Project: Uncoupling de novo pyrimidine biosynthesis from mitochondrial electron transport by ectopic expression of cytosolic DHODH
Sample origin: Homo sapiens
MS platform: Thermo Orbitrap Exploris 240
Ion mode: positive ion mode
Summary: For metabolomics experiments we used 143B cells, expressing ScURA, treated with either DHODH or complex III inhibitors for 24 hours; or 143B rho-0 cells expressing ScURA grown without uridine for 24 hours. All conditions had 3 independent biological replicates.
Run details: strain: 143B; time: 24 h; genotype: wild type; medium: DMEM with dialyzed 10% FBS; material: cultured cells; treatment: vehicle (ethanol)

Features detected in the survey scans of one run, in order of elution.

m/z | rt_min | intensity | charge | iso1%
404.778 | 14.79 | 7.5e5 | - | -
512.805 | 14.79 | 6.0e5 | - | -
240.886 | 14.79 | 5.5e5 | - | -
488.760 | 14.79 | 4.3e5 | - | -
612.761 | 14.79 | 3.6e5 | - | -
634.743 | 14.79 | 3.5e5 | - | -
696.744 | 14.79 | 3.5e5 | - | -
724.733 | 14.79 | 3.5e5 | - | -
572.743 | 14.79 | 2.9e5 | - | -
550.761 | 14.79 | 2.8e5 | - | -
678.707 | 14.79 | 2.5e5 | - | -
512.740 | 14.79 | 2.2e5 | - | -
160.897 | 14.79 | 2.1e5 | - | -
406.776 | 14.79 | 2.1e5 | - | -
160.906 | 14.79 | 2.0e5 | - | -
160.905 | 14.79 | 1.4e5 | - | -
762.690 | 14.79 | 1.4e5 | - | -
358.821 | 14.79 | 9.8e4 | - | -
636.741 | 14.79 | 8.0e4 | - | -
382.796 | 14.81 | 5.5e5 | - | -
428.822 | 14.81 | 4.5e5 | - | -
344.840 | 14.81 | 3.5e5 | - | -
616.707 | 14.81 | 3.4e5 | - | -
161.905 | 14.81 | 2.9e5 | - | -
528.779 | 14.81 | 2.9e5 | - | -
590.779 | 14.81 | 2.9e5 | - | -
340.804 | 14.81 | 2.6e5 | - | -
526.716 | 14.81 | 2.6e5 | - | -
160.898 | 14.81 | 2.3e5 | - | -
656.725 | 14.81 | 2.1e5 | - | -
444.796 | 14.81 | 1.9e5 | - | -
658.788 | 14.81 | 1.6e5 | - | -
802.707 | 14.81 | 1.4e5 | - | -
260.858 | 14.81 | 1.4e5 | - | -
244.884 | 14.81 | 1.3e5 | - | -
610.698 | 14.81 | 1.2e5 | - | -
490.758 | 14.81 | 1.1e5 | - | -
650.717 | 14.81 | 9.4e4 | - | -
566.735 | 14.81 | 9.4e4 | - | -
588.717 | 14.81 | 9.1e4 | - | -
129.139 | 14.81 | 8.8e4 | - | -
530.777 | 14.81 | 8.7e4 | - | -
552.759 | 14.81 | 7.8e4 | - | -
528.714 | 14.81 | 7.4e4 | - | -
298.814 | 14.82 | 1.2e6 | - | -
338.806 | 14.82 | 1.0e6 | - | -
96.928 | 14.82 | 7.5e5 | - | -
218.866 | 14.82 | 4.1e5 | - | -
466.778 | 14.82 | 3.9e5 | - | -
300.812 | 14.82 | 3.3e5 | - | -
332.162 | 14.82 | 2.8e5 | - | -
274.865 | 14.82 | 2.4e5 | - | -
446.768 | 14.82 | 1.9e5 | - | -
734.700 | 14.82 | 1.7e5 | - | -
460.744 | 14.82 | 1.6e5 | - | -
384.794 | 14.82 | 1.6e5 | - | -
252.883 | 14.82 | 1.5e5 | - | -
354.780 | 14.82 | 1.5e5 | - | -
468.776 | 14.82 | 1.4e5 | - | -
420.752 | 14.82 | 1.4e5 | - | -
232.842 | 14.82 | 1.3e5 | - | -
632.681 | 14.82 | 1.3e5 | - | -
504.734 | 14.82 | 1.3e5 | - | -
628.735 | 14.82 | 1.2e5 | - | -
566.709 | 14.82 | 1.1e5 | - | -
360.814 | 14.82 | 1.0e5 | - | -
592.777 | 14.82 | 9.1e4 | - | -
818.682 | 14.82 | 8.2e4 | - | -
380.829 | 14.82 | 7.1e4 | - | -
280.873 | 14.84 | 4.7e5 | - | -
482.752 | 14.84 | 9.9e4 | - | -
334.803 | 14.84 | 8.7e4 | - | -
486.839 | 14.85 | 8.1e5 | - | -
250.051 | 14.85 | 6.6e5 | - | -
570.847 | 14.85 | 5.6e5 | - | -
508.847 | 14.85 | 5.3e5 | - | -
630.785 | 14.85 | 4.5e5 | - | -
314.903 | 14.85 | 4.4e5 | - | -
548.865 | 14.85 | 4.2e5 | - | -
608.778 | 14.85 | 3.4e5 | - | -
228.007 | 14.85 | 1.1e5 | - | -
312.821 | 14.87 | 8.8e4 | - | -
170.096 | 14.87 | 7.6e4 | - | -
296.847 | 14.89 | 2.8e5 | - | -
318.829 | 14.89 | 1.6e5 | - | -
277.095 | 14.89 | 1.1e5 | - | -
258.891 | 14.90 | 5.7e5 | - | -
232.040 | 14.90 | 8.4e4 | - | -
240.144 | 14.90 | 8.3e4 | - | -
236.909 | 14.92 | 6.0e5 | - | -
214.927 | 14.92 | 1.2e5 | - | -
243.981 | 14.96 | 1.2e5 | - | -
128.950 | 14.99 | 9.5e4 | - | -
128.955 | 15.06 | 4.0e5 | - | -
128.957 | 15.06 | 1.7e5 | - | -
164.930 | 15.06 | 1.1e5 | - | -
608.778 | 15.07 | 1.1e5 | - | -
674.749 | 15.10 | 8.3e4 | - | -
240.144 | 15.15 | 7.5e4 | - | -
654.830 | 15.18 | 1.5e5 | - | -
380.875 | 15.20 | 1.1e6 | 1 | 5
446.847 | 15.20 | 8.0e5 | 1 | 7
424.865 | 15.20 | 6.1e5 | - | -
402.883 | 15.20 | 6.0e5 | - | -
486.839 | 15.20 | 4.3e5 | - | -
486.865 | 15.20 | 3.6e5 | - | -
552.811 | 15.20 | 3.0e5 | - | -
570.847 | 15.20 | 2.5e5 | - | -
508.847 | 15.20 | 2.4e5 | - | -
526.884 | 15.20 | 2.1e5 | - | -
464.883 | 15.20 | 1.9e5 | - | -
592.829 | 15.20 | 1.9e5 | - | -
530.829 | 15.20 | 1.8e5 | - | -
548.866 | 15.20 | 1.8e5 | - | -
358.893 | 15.20 | 1.6e5 | - | -
380.901 | 15.20 | 1.5e5 | - | -
314.903 | 15.20 | 1.5e5 | - | -
614.811 | 15.20 | 1.4e5 | - | -
716.830 | 15.20 | 1.3e5 | - | -
676.812 | 15.20 | 1.3e5 | - | -
800.813 | 15.20 | 9.8e4 | - | -
738.812 | 15.20 | 7.7e4 | - | -
632.848 | 15.21 | 1.8e5 | - | -
592.804 | 15.21 | 9.8e4 | - | -
343.647 | 15.23 | 3.6e5 | 2 | 22
685.283 | 15.23 | 1.2e5 | - | -
698.794 | 15.25 | 9.7e4 | - | -
171.113 | 15.26 | 1.1e6 | - | -
343.145 | 15.28 | 1.3e6 | - | -
636.793 | 15.29 | 1.0e5 | - | -
658.775 | 15.29 | 9.5e4 | - | -
261.121 | 15.29 | 8.1e4 | - | -
240.144 | 15.36 | 7.3e4 | - | -
171.113 | 15.39 | 1.1e6 | - | -
538.828 | 15.39 | 1.1e5 | - | -
476.828 | 15.43 | 8.3e4 | - | -
560.810 | 15.53 | 7.7e4 | - | -
392.845 | 15.58 | 1.7e5 | - | -
158.165 | 15.58 | 1.0e5 | - | -
454.846 | 15.59 | 1.3e5 | - | -
492.802 | 15.59 | 7.5e4 | - | -
432.838 | 15.59 | 7.0e4 | - | -
578.847 | 15.61 | 7.3e4 | - | -
370.863 | 15.62 | 1.7e5 | - | -
684.812 | 15.62 | 7.8e4 | - | -
448.812 | 15.62 | 7.3e4 | - | -
326.874 | 15.65 | 3.5e5 | - | -
432.864 | 15.65 | 8.8e4 | - | -
554.802 | 15.65 | 8.1e4 | - | -
470.820 | 15.67 | 8.2e4 | - | -
304.892 | 15.69 | 9.0e4 | - | -
516.846 | 15.70 | 1.1e5 | - | -
386.837 | 15.70 | 1.1e5 | - | -
286.881 | 15.72 | 5.7e5 | - | -
302.855 | 15.73 | 2.8e5 | - | -
342.848 | 15.73 | 1.9e5 | - | -
446.847 | 15.76 | 4.4e5 | - | -
486.839 | 15.76 | 2.3e5 | - | -
164.930 | 15.76 | 1.7e5 | - | -
296.918 | 15.76 | 1.6e5 | - | -
552.811 | 15.76 | 1.6e5 | - | -
226.904 | 15.76 | 1.5e5 | - | -
186.912 | 15.76 | 1.4e5 | - | -
508.847 | 15.76 | 1.3e5 | - | -
142.948 | 15.76 | 1.1e5 | - | -
266.897 | 15.76 | 7.7e4 | - | -
408.819 | 15.78 | 1.2e5 | - | -
171.113 | 15.80 | 1.3e6 | - | -
348.882 | 15.81 | 1.8e5 | - | -
264.899 | 15.83 | 9.7e5 | - | -
484.827 | 15.83 | 1.7e5 | - | -
568.809 | 15.83 | 8.9e4 | - | -
280.873 | 15.84 | 4.8e5 | - | -
546.828 | 15.84 | 1.3e5 | - | -
500.801 | 15.84 | 1.1e5 | - | -
562.802 | 15.84 | 7.9e4 | - | -
364.855 | 15.86 | 8.8e4 | - | -
462.845 | 15.87 | 4.3e5 | - | -
478.819 | 15.89 | 2.1e5 | - | -
682.774 | 15.89 | 9.9e4 | - | -
296.847 | 15.89 | 8.4e4 | - | -
202.922 | 15.91 | 7.4e4 | - | -
258.891 | 15.92 | 4.5e5 | - | -
698.749 | 15.94 | 7.6e4 | - | -
236.909 | 15.95 | 4.0e5 | - | -
660.792 | 15.97 | 1.5e5 | - | -
654.785 | 15.97 | 9.1e4 | - | -
456.837 | 15.98 | 2.4e5 | - | -
440.863 | 16.02 | 5.6e5 | - | -
194.085 | 16.03 | 1.1e6 | - | -
638.810 | 16.03 | 1.8e5 | - | -
632.803 | 16.03 | 9.4e4 | - | -
616.827 | 16.06 | 2.5e5 | - | -
610.821 | 16.06 | 1.0e5 | - | -
434.855 | 16.08 | 2.6e5 | - | -
256.175 | 16.09 | 1.2e5 | - | -
814.775 | 16.09 | 7.2e4 | - | -
412.873 | 16.11 | 2.3e5 | - | -
418.881 | 16.12 | 7.6e5 | - | -
194.085 | 16.14 | 1.2e6 | - | -
